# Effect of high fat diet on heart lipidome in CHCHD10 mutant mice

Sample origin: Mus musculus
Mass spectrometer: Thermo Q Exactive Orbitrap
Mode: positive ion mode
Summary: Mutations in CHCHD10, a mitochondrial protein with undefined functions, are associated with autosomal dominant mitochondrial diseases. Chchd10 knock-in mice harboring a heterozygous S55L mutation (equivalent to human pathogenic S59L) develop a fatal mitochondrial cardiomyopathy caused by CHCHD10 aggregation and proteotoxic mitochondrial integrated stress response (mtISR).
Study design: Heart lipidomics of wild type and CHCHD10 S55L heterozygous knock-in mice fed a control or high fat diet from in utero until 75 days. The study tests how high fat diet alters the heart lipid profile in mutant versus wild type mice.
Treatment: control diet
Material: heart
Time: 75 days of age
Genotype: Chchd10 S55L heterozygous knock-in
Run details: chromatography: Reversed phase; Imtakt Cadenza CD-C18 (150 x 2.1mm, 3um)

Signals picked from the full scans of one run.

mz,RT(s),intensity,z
752.5205,986,1.4e6,-
721.5845,986,8.3e5,-
772.5781,986,7.2e5,-
881.5084,986,6.4e5,-
796.5835,988,4.0e6,-
752.5574,988,1.4e6,-
813.5456,988,8.9e5,-
722.5110,988,7.9e5,-
766.5728,989,4.2e6,1
754.5332,989,2.8e6,1
760.6248,989,1.8e6,1
937.6633,989,1.2e6,1
576.5053,989,7.6e5,-
746.5120,990,3.1e6,1
740.5568,990,1.2e6,-
866.6244,990,9.3e5,-
831.5721,991,1.0e6,-
949.5078,991,1.0e6,-
577.5179,992,4.7e6,1
690.5054,992,4.0e6,1
575.5034,992,2.5e6,-
793.5564,992,1.9e6,-
820.5217,993,4.1e6,1
911.5512,997,2.0e6,-
850.5592,998,3.0e6,1
925.5155,998,2.4e6,-
603.2925,998,1.8e6,-
603.5335,999,5.7e6,1
988.6828,999,2.5e6,1
361.2728,999,6.7e5,-
808.6458,1000,5.9e6,-
880.5897,1000,4.6e6,1
341.3045,1000,3.7e6,-
645.5442,1000,2.6e6,1
716.5214,1001,2.1e6,-
771.5716,1001,6.1e5,-
910.5475,1003,4.8e6,-
768.5874,1003,2.6e6,-
601.5185,1003,1.8e6,-
732.5935,1003,1.8e6,-
930.6043,1004,6.1e6,1
809.5240,1004,3.0e6,-
734.5101,1004,2.6e6,1
764.4284,1004,2.0e6,-
583.3236,1004,2.0e6,-
926.5194,1004,1.3e6,-
809.6494,1005,3.3e6,-
830.5657,1005,3.2e6,-
851.6266,1006,1.4e6,-
532.4103,1006,9.5e5,-
653.5492,1007,4.1e6,1
913.5783,1007,2.3e6,1
865.6414,1007,2.2e6,1
736.5125,1007,9.5e5,-
617.5123,1007,8.1e5,-
391.2835,1007,6.1e5,-
860.6140,1008,2.5e6,1
816.5531,1008,1.5e6,-
372.3186,1008,1.3e6,-
802.4741,1008,1.3e6,-
754.5746,1008,1.2e6,-
762.5274,1009,2.8e6,-
743.5765,1009,1.1e6,-
742.5748,1013,2.8e6,-
891.6543,1013,2.4e6,-
796.5241,1014,3.3e6,1
722.5117,1020,2.0e6,-
551.5028,1020,1.0e6,-
885.5463,1022,2.2e6,-
846.5977,1024,5.3e6,1
771.5141,1024,3.8e6,1
850.5584,1024,1.4e6,-
700.2318,1025,1.7e6,1
823.5401,1027,2.7e6,1
826.5593,1029,2.8e6,1
834.5263,1029,1.3e6,-
742.5774,1029,1.1e6,-
649.5164,1030,1.1e6,-
822.5422,1031,4.1e6,-
804.5484,1031,1.7e6,-
727.5732,1032,1.6e6,-
797.5288,1034,1.5e6,-
910.6319,1034,7.7e5,-
707.5441,1034,6.0e5,-
724.5282,1035,2.3e6,-
856.5832,1035,1.7e6,-
734.5609,1035,1.6e6,-
778.4759,1035,1.5e6,-
814.5715,1036,3.5e6,1
841.6413,1036,1.4e6,1
641.3033,1036,9.5e5,-
838.6144,1036,7.1e5,-
820.5468,1037,2.2e6,1
810.5215,1037,1.2e6,1
372.3185,1037,1.2e6,-
741.5938,1037,9.5e5,-
809.6656,1039,2.6e6,-
846.5395,1039,1.2e6,-
718.5259,1039,8.1e5,-
830.5668,1040,6.2e6,1
690.5416,1040,2.5e6,-
779.5406,1040,1.5e6,-
700.5709,1042,2.6e6,-
867.6559,1042,1.6e6,1
385.3461,1042,1.2e6,-
750.6218,1042,8.3e5,-
913.5799,1043,2.5e6,1
804.4918,1043,1.3e6,1
499.5200,1044,4.8e5,-
653.5501,1045,5.0e6,1
778.5351,1045,4.1e6,-
749.6150,1045,1.9e6,-
892.5874,1045,1.4e6,-
682.5605,1045,1.2e6,-
651.5322,1045,1.2e6,-
850.5571,1046,5.1e6,1
776.5976,1046,1.4e6,-
745.5565,1046,1.1e6,-
784.4655,1047,1.2e6,-
751.6008,1047,1.2e6,-
635.5230,1047,8.9e5,-
911.5605,1048,5.0e6,1
391.2837,1048,1.1e6,-
771.5724,1048,9.3e5,-
731.6053,1048,8.6e5,-
795.5641,1048,5.1e5,-
775.5933,1050,2.9e6,-
822.5403,1050,2.1e6,-
716.5560,1051,5.6e6,1
605.5400,1051,1.7e6,-
666.5292,1052,2.5e6,1
810.5191,1052,1.6e6,-
927.5312,1052,1.1e6,-
388.3416,1052,1.0e6,-
738.6213,1052,9.3e5,-
818.5656,1053,2.4e6,1
792.6650,1053,1.5e6,-
757.6384,1053,1.4e6,-
1191.7703,1053,1.4e6,1
758.4963,1053,1.4e6,-
918.6864,1053,9.2e5,-
810.5329,1053,7.4e5,-
591.5333,1053,7.1e5,-
554.4776,1053,6.9e5,-
594.5829,1053,3.4e5,-
774.5901,1054,6.4e6,-
918.6064,1054,2.3e6,-
641.5496,1054,2.3e6,1
820.5803,1054,1.9e6,-
652.5513,1054,1.7e6,-
576.5699,1054,1.2e6,-
848.6145,1054,8.9e5,-
780.5879,1054,8.0e5,-
998.2859,1054,5.5e5,-
817.6430,1055,1.3e6,1
754.4762,1055,1.1e6,-
617.5137,1055,7.9e5,-
901.5787,1056,9.1e5,-
786.4815,1058,2.9e6,-
864.5718,1058,1.2e6,1
494.5654,1058,7.8e5,-
756.5516,1059,5.2e5,-
849.6474,1060,3.8e6,1
385.2731,1060,3.0e6,1
749.5861,1060,2.4e6,-
536.5036,1060,1.4e6,-
429.3726,1060,6.8e5,-
804.5518,1061,4.6e6,1
508.2816,1061,2.8e6,1
886.6297,1061,2.7e6,1
364.2606,1061,1.6e6,-
787.4846,1061,1.5e6,1
518.4929,1061,1.5e6,-
843.6564,1061,1.2e6,-
749.4396,1061,1.2e6,-
601.5189,1062,6.0e6,1
747.6009,1062,3.1e6,-
526.2927,1062,2.1e6,1
772.5131,1062,2.0e6,-
531.4071,1062,1.8e6,1
780.4916,1062,9.8e5,-
575.4812,1062,9.8e5,-
654.5529,1062,9.0e5,-
842.5680,1062,8.5e5,-
496.5445,1063,6.4e5,-
807.6362,1065,3.0e6,-
860.5409,1065,1.5e6,1
805.6417,1065,9.8e5,1
730.5086,1065,7.2e5,-
633.5226,1066,4.1e6,1
875.6606,1066,2.1e6,1
812.4996,1067,2.2e6,1
580.4937,1068,8.4e5,-
764.5537,1069,9.8e5,-
954.6062,1069,9.4e5,-
591.5334,1070,2.5e6,1
754.5393,1071,2.4e6,-
915.5971,1073,5.3e6,-
724.5277,1073,1.3e6,-
872.5537,1074,4.6e6,-
